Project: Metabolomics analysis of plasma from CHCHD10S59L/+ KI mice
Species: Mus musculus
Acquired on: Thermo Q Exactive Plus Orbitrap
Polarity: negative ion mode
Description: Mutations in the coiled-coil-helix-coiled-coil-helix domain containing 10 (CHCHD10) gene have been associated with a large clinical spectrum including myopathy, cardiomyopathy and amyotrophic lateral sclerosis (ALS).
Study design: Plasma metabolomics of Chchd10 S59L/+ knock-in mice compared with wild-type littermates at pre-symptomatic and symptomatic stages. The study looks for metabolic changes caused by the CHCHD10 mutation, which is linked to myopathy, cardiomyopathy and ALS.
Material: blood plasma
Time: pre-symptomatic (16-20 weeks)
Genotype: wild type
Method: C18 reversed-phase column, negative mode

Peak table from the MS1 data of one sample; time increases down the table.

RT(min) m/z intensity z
10.41 363.019 3.2e5 -
10.41 430.109 2.9e5 1
10.41 496.100 1.7e5 -
10.42 273.135 7.4e5 1
10.42 259.055 3.4e5 1
10.42 428.206 1.9e5 -
10.43 242.176 4.7e5 1
10.43 141.091 2.7e5 -
10.45 259.119 4.8e5 1
10.45 414.097 3.1e5 1
10.46 245.140 9.1e5 1
10.46 200.129 5.8e5 1
10.46 313.128 1.8e5 -
10.46 323.109 2.6e5 1
10.46 357.193 1.6e5 -
10.46 255.122 6.2e5 -
10.47 609.317 5.6e5 1
10.47 87.007 2.3e5 -
10.48 299.150 4.4e5 1
10.48 239.048 4.3e5 1
10.48 385.235 3.5e5 1
10.48 285.219 1.8e5 -
10.49 485.197 2.5e5 1
10.49 389.222 2.4e5 1
10.49 634.301 2.1e5 -
10.50 118.926 3.3e5 -
10.50 211.097 2.4e5 -
10.50 239.078 2.1e5 -
10.50 359.256 1.8e5 -
10.50 407.217 1.1e6 1
10.50 475.205 3.0e5 1
10.51 239.129 2.2e5 -
10.52 197.118 4.8e5 1
10.52 289.166 2.6e5 1
10.52 335.172 1.8e5 -
10.52 301.039 2.1e5 -
10.53 261.171 8.0e5 1
10.54 118.926 3.2e5 -
10.54 325.166 2.4e5 -
10.54 497.197 2.2e5 1
